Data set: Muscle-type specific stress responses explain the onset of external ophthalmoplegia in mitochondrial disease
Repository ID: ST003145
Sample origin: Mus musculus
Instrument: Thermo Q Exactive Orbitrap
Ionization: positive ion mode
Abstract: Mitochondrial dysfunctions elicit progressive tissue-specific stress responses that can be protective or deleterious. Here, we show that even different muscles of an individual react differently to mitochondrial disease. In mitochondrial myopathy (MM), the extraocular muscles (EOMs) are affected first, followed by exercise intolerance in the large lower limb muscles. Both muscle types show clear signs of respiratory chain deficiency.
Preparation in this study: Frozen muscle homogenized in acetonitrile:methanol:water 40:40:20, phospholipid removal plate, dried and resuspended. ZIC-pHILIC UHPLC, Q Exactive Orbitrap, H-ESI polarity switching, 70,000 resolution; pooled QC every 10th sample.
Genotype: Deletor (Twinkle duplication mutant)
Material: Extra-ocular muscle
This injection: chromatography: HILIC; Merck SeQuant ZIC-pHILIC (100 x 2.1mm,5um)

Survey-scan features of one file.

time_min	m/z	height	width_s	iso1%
2.40	498.319	3.7e5	13	-
2.40	367.269	3.4e5	5	-
2.42	279.180	1.7e6	14	-
2.42	272.258	1.7e6	23	-
2.42	259.154	1.6e6	17	-
2.42	231.123	1.4e6	24	-
2.42	296.258	1.3e6	20	-
2.42	255.159	1.2e6	21	-
2.42	245.138	7.9e5	35	-
2.42	223.169	7.7e5	23	-
2.42	247.154	6.8e5	26	-
2.42	332.207	5.9e5	28	-
2.42	354.227	5.4e5	19	-
2.42	227.201	5.4e5	27	-
2.42	324.202	5.0e5	10	-
2.42	414.285	4.8e5	16	-
2.42	221.154	4.5e5	27	-
2.42	463.326	4.4e5	9	-
2.42	191.107	4.2e5	24	-
2.42	261.170	4.0e5	14	-
2.42	446.239	3.9e5	9	-
2.42	256.263	3.9e5	29	-
2.42	361.259	3.7e5	13	-
2.42	283.154	3.6e5	10	-
2.42	269.138	3.3e5	21	-
2.44	241.180	1.4e6	19	-
2.44	289.237	6.8e5	15	-
2.44	278.248	6.5e5	24	-
2.44	286.201	5.5e5	24	-
2.44	265.180	5.1e5	20	-
2.44	135.117	4.7e5	49	-
2.44	279.195	4.4e5	22	-
2.46	318.191	1.9e6	29	16
2.46	235.154	1.7e6	14	-
2.46	233.138	1.5e6	17	-
2.46	244.227	1.4e6	23	-
2.46	526.293	1.4e6	21	28
2.46	258.170	1.3e6	17	-
2.46	195.138	1.1e6	28	-
2.46	262.165	1.1e6	22	-
2.46	252.181	9.9e5	14	-
2.46	239.128	9.5e5	28	-
2.46	480.353	9.0e5	19	-
2.46	265.196	8.6e5	26	-
2.46	276.217	8.5e5	16	-
2.46	288.181	8.4e5	19	-
2.46	258.206	8.2e5	19	-
2.46	340.233	8.1e5	14	-
2.46	237.185	7.9e5	31	-
2.46	225.185	7.8e5	22	-
2.46	294.243	7.4e5	26	-
2.46	256.154	6.7e5	22	-
2.46	101.060	6.6e5	33	-
2.46	251.164	6.5e5	27	-
2.46	237.148	6.5e5	26	-
2.46	301.248	6.0e5	22	-
2.46	422.239	5.7e5	13	-
2.46	320.170	5.6e5	37	-
2.46	213.185	5.1e5	24	-
2.46	163.112	4.8e5	31	-
2.46	323.207	4.3e5	9	-
2.46	285.170	4.3e5	21	-
2.46	696.436	4.2e5	17	-
2.46	310.178	4.1e5	17	-
2.46	339.193	4.0e5	9	-
2.46	334.223	3.8e5	15	-
2.46	264.144	3.6e5	10	-
2.48	216.159	1.7e6	37	-
2.48	225.149	1.6e6	17	-
2.48	221.138	1.6e6	16	-
2.48	181.122	1.3e6	21	-
2.48	294.191	9.8e5	15	-
2.48	360.238	9.8e5	23	-
2.48	334.186	9.0e5	28	-
2.48	280.175	8.7e5	17	-
2.48	197.154	7.8e5	27	-
2.48	249.170	7.6e5	16	-
2.48	281.175	7.3e5	23	-
2.48	231.159	7.1e5	28	-
2.48	266.196	6.7e5	12	-
2.48	277.165	6.1e5	16	-
2.48	379.249	5.9e5	8	-
2.48	306.155	5.5e5	15	-
2.48	296.186	5.3e5	15	-
2.48	59.049	5.2e5	7	-
2.48	207.138	4.8e5	27	-
2.48	257.138	4.8e5	23	-
2.48	246.134	4.1e5	36	-
2.48	242.211	3.9e5	9	-
2.48	289.164	3.8e5	16	-
2.48	175.148	3.7e5	19	-
2.48	202.115	3.2e5	8	-
2.50	238.165	1.5e6	15	-
2.50	227.128	1.4e6	26	-
2.50	304.175	1.1e6	21	-
2.50	267.159	1.0e6	24	-
2.50	183.138	8.8e5	22	-
2.50	201.149	8.7e5	23	-
2.50	306.206	8.6e5	24	-
2.50	229.107	8.5e5	15	-
2.50	209.117	7.3e5	27	-
2.50	652.411	7.0e5	21	-
2.50	223.133	6.9e5	27	-
2.50	203.128	6.7e5	28	-
2.50	203.184	6.7e5	16	-
2.50	271.154	6.1e5	27	-
2.50	253.143	6.1e5	29	-
2.50	282.191	6.0e5	22	-
2.50	266.175	5.7e5	20	-
2.50	362.181	5.4e5	12	-
2.50	250.165	5.1e5	14	-
2.50	215.091	5.1e5	34	-
2.50	224.186	4.9e5	7	-
2.52	229.143	2.0e6	17	-
2.52	248.149	1.6e6	24	-
2.52	137.060	7.9e5	19	-
2.52	232.118	6.4e5	34	-
2.52	418.280	6.2e5	15	-
2.52	244.154	6.1e5	24	-
2.52	259.190	4.8e5	23	-
2.52	221.117	3.0e5	20	-
2.54	349.186	8.9e5	14	-
2.54	234.170	7.3e5	23	-
2.54	207.159	7.3e5	10	-
2.54	219.123	6.9e5	23	-
2.54	217.143	6.8e5	30	-
2.54	200.201	5.3e5	19	-
2.54	312.238	5.1e5	10	-
2.54	390.212	4.4e5	17	-
2.54	284.186	4.0e5	21	-
2.54	401.261	3.8e5	10	-
2.54	303.236	3.8e5	12	-
2.56	366.212	2.0e6	17	-
2.56	246.170	1.9e6	26	-
2.56	318.300	1.8e6	21	-
2.56	211.133	1.8e6	19	-
2.56	249.148	1.5e6	19	-
2.56	211.169	1.4e6	17	-
2.56	252.159	1.4e6	23	-
2.56	608.385	9.6e5	17	-
2.56	332.170	8.9e5	13	-
2.56	520.275	8.5e5	17	-
2.56	350.217	7.0e5	21	-
2.56	230.139	6.7e5	22	-
2.56	331.175	5.4e5	23	-
2.56	147.117	4.4e5	15	-
2.56	301.216	4.1e5	10	-
2.56	392.228	4.0e5	31	-
2.56	240.159	4.0e5	14	-
2.56	502.293	3.6e5	16	-
2.56	380.228	3.5e5	7	-
2.56	174.185	3.4e5	9	-
2.58	188.164	2.0e6	22	-
2.58	520.333	1.9e6	15	28
2.58	325.248	1.4e6	15	-
2.58	564.359	1.4e6	16	29
2.58	222.149	1.1e6	17	-
2.58	169.122	1.1e6	23	-
2.58	480.309	1.1e6	22	-
2.58	210.126	1.0e6	20	-
2.58	209.154	1.0e6	28	-
2.58	213.112	1.0e6	26	-
2.58	290.160	8.8e5	20	-
2.58	352.196	8.7e5	16	-
2.58	264.180	8.7e5	27	-
2.58	304.284	8.6e5	21	-
2.58	301.165	8.1e5	28	-
2.58	153.091	8.0e5	26	-
2.58	311.233	6.9e5	21	-
2.58	284.170	6.8e5	13	-
2.58	236.164	6.2e5	19	-
2.58	193.122	5.8e5	34	-
2.58	243.123	5.8e5	31	-
2.58	204.159	5.4e5	19	-
2.58	295.211	5.0e5	15	-
2.58	622.364	4.8e5	8	-
2.58	460.265	4.5e5	13	-
2.58	478.293	4.4e5	15	-
2.58	211.096	4.2e5	35	-
2.58	149.096	4.0e5	42	-
2.58	364.197	4.0e5	19	-
2.58	287.149	3.8e5	27	-
2.58	264.159	3.7e5	9	-
2.58	163.148	3.3e5	7	-
2.58	317.159	3.2e5	12	-
2.60	262.074	2.0e6	13	-
2.60	268.212	1.8e6	19	-
2.60	216.123	1.2e6	24	-
2.60	187.133	1.1e6	15	-
2.60	192.115	1.1e6	24	-
2.60	274.165	1.0e6	24	-
2.60	198.185	1.0e6	22	-
2.60	214.180	8.6e5	23	-
2.60	578.338	6.7e5	12	-
2.60	314.217	6.6e5	17	-
2.60	177.148	6.1e5	15	-
2.60	245.175	5.1e5	26	-
2.60	347.290	5.0e5	13	-
2.60	135.080	4.7e5	15	-
2.60	298.222	4.6e5	12	-
